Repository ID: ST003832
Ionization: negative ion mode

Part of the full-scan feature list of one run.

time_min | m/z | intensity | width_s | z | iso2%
18.59 | 134.973 | 1.3e5 | 25 | - | -
18.59 | 628.832 | 1.2e5 | 19 | - | -
18.59 | 364.881 | 1.2e5 | 4 | - | -
18.59 | 191.020 | 1.1e5 | 6 | - | -
18.59 | 350.931 | 8.3e4 | 17 | - | -
18.59 | 294.873 | 6.9e4 | 4 | - | -
18.59 | 222.928 | 5.7e4 | 7 | - | -
18.59 | 348.057 | 4.9e4 | 3 | - | -
18.62 | 162.954 | 4.0e5 | 22 | - | -
18.62 | 203.987 | 3.4e5 | 32 | - | -
18.62 | 309.952 | 2.7e5 | 27 | - | -
18.62 | 100.987 | 2.3e5 | 7 | - | -
18.62 | 673.800 | 2.3e5 | 12 | - | -
18.62 | 767.753 | 2.1e5 | 9 | - | -
18.62 | 838.732 | 1.7e5 | 6 | - | -
18.62 | 315.403 | 1.6e5 | 19 | - | -
18.62 | 335.399 | 1.3e5 | 20 | - | -
18.62 | 387.879 | 1.2e5 | 10 | - | -
18.62 | 456.896 | 7.3e4 | 19 | - | -
18.62 | 394.853 | 6.4e4 | 12 | - | -
18.62 | 509.842 | 5.4e4 | 6 | - | -
18.62 | 540.820 | 4.0e4 | 4 | - | -
18.64 | 772.752 | 3.5e5 | 22 | - | -
18.64 | 655.293 | 1.6e5 | 15 | - | -
18.64 | 146.987 | 1.4e5 | 22 | - | -
18.64 | 697.109 | 1.4e5 | 4 | - | -
18.64 | 294.769 | 1.2e5 | 11 | - | -
18.64 | 228.951 | 1.0e5 | 4 | - | -
18.64 | 349.390 | 9.9e4 | 6 | - | -
18.64 | 401.077 | 8.6e4 | 10 | - | -
18.64 | 383.890 | 8.2e4 | 4 | - | -
18.64 | 335.054 | 7.9e4 | 4 | - | -
18.64 | 400.912 | 7.9e4 | 3 | - | -
18.64 | 412.887 | 6.8e4 | 4 | - | -
18.64 | 697.444 | 6.2e4 | 7 | - | -
18.64 | 571.822 | 5.9e4 | 12 | - | -
18.64 | 322.889 | 5.2e4 | 3 | - | -
18.64 | 438.866 | 5.1e4 | 6 | - | -
18.64 | 586.819 | 5.1e4 | 13 | - | -
18.67 | 163.016 | 2.5e5 | 21 | - | -
18.67 | 944.029 | 2.2e5 | 7 | - | -
18.67 | 123.004 | 1.6e5 | 21 | - | -
18.67 | 355.902 | 1.4e5 | 11 | - | -
18.67 | 966.019 | 1.4e5 | 7 | - | -
18.67 | 143.108 | 9.4e4 | 6 | - | -
18.67 | 225.969 | 9.1e4 | 6 | - | -
18.67 | 527.831 | 9.0e4 | 5 | - | -
18.67 | 315.903 | 8.0e4 | 5 | - | -
18.67 | 167.015 | 6.6e4 | 25 | - | -
18.67 | 481.888 | 5.3e4 | 22 | - | -
18.67 | 257.930 | 4.7e4 | 6 | - | -
18.67 | 269.041 | 4.3e4 | 7 | - | -
18.69 | 102.990 | 1.8e5 | 34 | - | -
18.69 | 401.090 | 7.1e4 | 7 | - | -
18.69 | 232.925 | 6.8e4 | 6 | - | -
18.69 | 227.202 | 6.8e4 | 6 | - | -
18.69 | 268.910 | 5.6e4 | 9 | - | -
18.69 | 395.897 | 3.6e4 | 10 | - | -
18.71 | 334.914 | 1.5e5 | 14 | - | -
18.71 | 191.951 | 1.1e5 | 13 | - | -
18.74 | 162.904 | 2.0e5 | 7 | - | -
18.74 | 388.888 | 1.5e5 | 6 | - | -
18.74 | 122.931 | 1.2e5 | 15 | - | -
18.74 | 205.975 | 1.2e5 | 7 | - | -
18.74 | 154.948 | 9.9e4 | 15 | - | -
18.74 | 860.722 | 9.7e4 | 7 | - | -
18.74 | 295.035 | 9.1e4 | 12 | - | -
18.74 | 372.894 | 7.0e4 | 34 | - | -
18.74 | 220.179 | 5.6e4 | 7 | - | -
18.74 | 272.947 | 3.6e4 | 6 | - | -
18.76 | 103.028 | 6.8e4 | 7 | - | -
18.76 | 667.286 | 4.2e4 | 4 | - | -
18.76 | 227.924 | 3.9e4 | 4 | - | -
18.79 | 162.954 | 2.8e5 | 10 | - | -
18.79 | 228.838 | 1.0e5 | 9 | - | -
18.81 | 229.026 | 1.2e5 | 7 | - | -
18.81 | 200.958 | 9.1e4 | 17 | - | -
18.81 | 228.917 | 8.2e4 | 12 | - | -
18.81 | 232.925 | 7.0e4 | 6 | - | -
18.81 | 295.041 | 7.0e4 | 5 | - | -
18.81 | 79.865 | 6.3e4 | 7 | - | -
18.81 | 116.963 | 6.1e4 | 7 | - | -
18.81 | 412.887 | 4.1e4 | 12 | - | -
18.81 | 540.820 | 3.8e4 | 6 | - | -
18.84 | 162.954 | 1.9e5 | 12 | - | -
18.84 | 860.388 | 7.8e4 | 6 | - | -
18.84 | 352.895 | 4.4e4 | 4 | - | -
18.86 | 122.972 | 1.3e5 | 7 | - | -
18.86 | 188.949 | 1.1e5 | 7 | - | -
18.86 | 661.451 | 5.2e4 | 3 | - | -
18.86 | 803.075 | 4.9e4 | 9 | - | -
18.86 | 334.732 | 3.7e4 | 9 | - | -
18.89 | 825.065 | 7.2e4 | 6 | - | -
18.89 | 759.412 | 7.1e4 | 9 | - | -
18.89 | 966.018 | 7.0e4 | 6 | - | -
18.89 | 979.349 | 5.2e4 | 6 | - | -
18.89 | 873.719 | 4.5e4 | 9 | - | -
18.89 | 112.999 | 3.7e4 | 9 | - | -
18.91 | 134.986 | 3.9e4 | 23 | - | -
18.94 | 746.748 | 1.3e5 | 11 | - | -
18.94 | 794.734 | 7.8e4 | 6 | - | -
18.94 | 852.717 | 7.5e4 | 9 | - | -
18.94 | 905.698 | 7.2e4 | 9 | - | -
18.94 | 843.389 | 6.4e4 | 6 | - | -
18.94 | 900.699 | 6.2e4 | 8 | - | -
18.96 | 693.767 | 1.8e5 | 8 | 1 | -
18.96 | 726.752 | 1.7e5 | 9 | - | -
18.96 | 673.772 | 1.5e5 | 9 | 1 | -
18.96 | 620.788 | 1.4e5 | 9 | 1 | -
18.96 | 640.783 | 1.4e5 | 8 | 1 | -
18.96 | 799.732 | 1.3e5 | 8 | 1 | -
18.96 | 779.736 | 1.2e5 | 11 | - | -
18.96 | 114.934 | 1.1e5 | 23 | - | -
18.96 | 832.717 | 9.8e4 | 9 | - | -
18.96 | 830.055 | 9.4e4 | 6 | - | -
18.96 | 885.700 | 8.9e4 | 9 | - | -
18.96 | 938.681 | 6.8e4 | 8 | - | -
18.96 | 991.665 | 5.5e4 | 6 | - | -
18.96 | 220.179 | 5.0e4 | 5 | - | -
18.96 | 143.916 | 4.3e4 | 15 | - | -
18.96 | 724.089 | 4.3e4 | 9 | - | -
18.96 | 668.766 | 4.1e4 | 9 | - | -
18.98 | 587.799 | 6.9e4 | 8 | 1 | -
18.99 | 456.835 | 4.0e5 | 12 | 1 | -
18.99 | 117.929 | 2.4e5 | 23 | - | -
18.99 | 375.870 | 2.1e5 | 11 | - | -
18.99 | 840.708 | 2.0e5 | 9 | - | -
18.99 | 562.801 | 1.6e5 | 10 | - | -
18.99 | 946.673 | 1.1e5 | 9 | - | -
18.99 | 567.803 | 9.9e4 | 8 | 1 | -
18.99 | 195.906 | 9.3e4 | 12 | - | -
18.99 | 118.927 | 6.8e4 | 21 | - | -
18.99 | 272.884 | 6.7e4 | 11 | - | -
18.99 | 138.911 | 5.3e4 | 15 | - | -
18.99 | 288.896 | 4.4e4 | 8 | - | -
18.99 | 178.903 | 3.7e4 | 12 | - | -
18.99 | 500.825 | 3.6e4 | 9 | - | -
19.01 | 408.856 | 2.6e5 | 11 | 1 | -
19.01 | 355.874 | 2.4e5 | 11 | - | -
19.01 | 628.774 | 2.4e5 | 10 | 1 | 8
19.01 | 595.786 | 5.5e4 | 6 | 1 | -
19.01 | 522.807 | 2.4e5 | 12 | - | -
19.01 | 734.739 | 1.9e5 | 9 | - | -
19.01 | 681.758 | 1.0e5 | 6 | 1 | -
19.01 | 701.754 | 9.6e4 | 8 | - | -
19.01 | 754.738 | 8.6e4 | 6 | - | -
19.01 | 648.770 | 7.9e4 | 6 | 1 | -
19.01 | 787.723 | 7.4e4 | 8 | - | -
19.01 | 807.719 | 6.6e4 | 6 | - | -
19.01 | 180.933 | 6.2e4 | 18 | - | -
19.01 | 286.917 | 5.5e4 | 12 | - | -
19.01 | 461.838 | 4.7e4 | 10 | - | -
19.01 | 139.002 | 4.5e4 | 8 | - | -
19.03 | 689.745 | 6.1e4 | 6 | 1 | -
19.03 | 575.790 | 5.7e4 | 5 | - | -
19.04 | 856.681 | 1.2e5 | 8 | - | -
19.04 | 750.716 | 1.1e5 | 8 | - | -
19.04 | 383.857 | 8.5e4 | 8 | 1 | -
19.04 | 962.646 | 8.3e4 | 6 | - | -
19.04 | 636.761 | 7.4e4 | 6 | 1 | -
19.04 | 709.741 | 7.1e4 | 8 | - | -
19.04 | 697.732 | 6.2e4 | 6 | 1 | -
19.04 | 762.724 | 5.5e4 | 6 | - | -
19.04 | 656.757 | 5.5e4 | 6 | 1 | -
19.04 | 603.773 | 4.6e4 | 6 | 1 | -
19.04 | 206.918 | 4.5e4 | 12 | - | -
19.06 | 664.744 | 5.1e4 | 5 | - | -
19.06 | 352.869 | 4.9e4 | 9 | - | -
19.06 | 644.748 | 1.4e5 | 6 | 1 | 12
19.06 | 363.861 | 1.0e5 | 8 | - | -
19.06 | 872.654 | 9.3e4 | 6 | - | -
19.06 | 611.763 | 4.8e4 | 6 | 1 | -
19.06 | 619.749 | 4.8e4 | 6 | 1 | -
19.06 | 725.714 | 4.4e4 | 6 | - | -
19.06 | 591.764 | 4.4e4 | 6 | - | -
19.06 | 583.777 | 4.1e4 | 5 | - | -
19.08 | 660.721 | 1.0e5 | 6 | 1 | 18
19.08 | 578.775 | 9.0e4 | 9 | - | -
19.08 | 284.899 | 5.5e4 | 12 | - | -
19.08 | 652.734 | 4.9e4 | 5 | 1 | -
19.08 | 371.848 | 4.9e4 | 6 | - | -
19.09 | 366.845 | 4.6e5 | 10 | 1 | 12
19.09 | 472.809 | 2.1e5 | 9 | 1 | 15
19.09 | 538.780 | 1.9e5 | 8 | 1 | 13
19.09 | 424.830 | 1.4e5 | 6 | 1 | -
19.09 | 328.850 | 9.4e4 | 12 | - | -
19.09 | 766.689 | 7.6e4 | 8 | - | -
19.09 | 782.663 | 7.2e4 | 6 | - | -
19.09 | 888.628 | 5.6e4 | 6 | - | -
19.09 | 477.812 | 4.2e4 | 8 | - | -
19.09 | 599.750 | 3.7e4 | 6 | 1 | -
19.09 | 326.910 | 3.7e4 | 12 | - | -
19.11 | 554.756 | 1.1e5 | 8 | - | -
19.11 | 594.748 | 7.4e4 | 8 | - | -
19.11 | 440.804 | 5.9e4 | 7 | - | -
19.11 | 668.708 | 4.1e4 | 6 | 1 | -
19.11 | 493.785 | 3.7e4 | 6 | 1 | -
19.11 | 607.738 | 3.7e4 | 5 | 1 | -
19.11 | 627.736 | 3.7e4 | 5 | 1 | -
19.11 | 488.783 | 1.5e5 | 8 | - | -
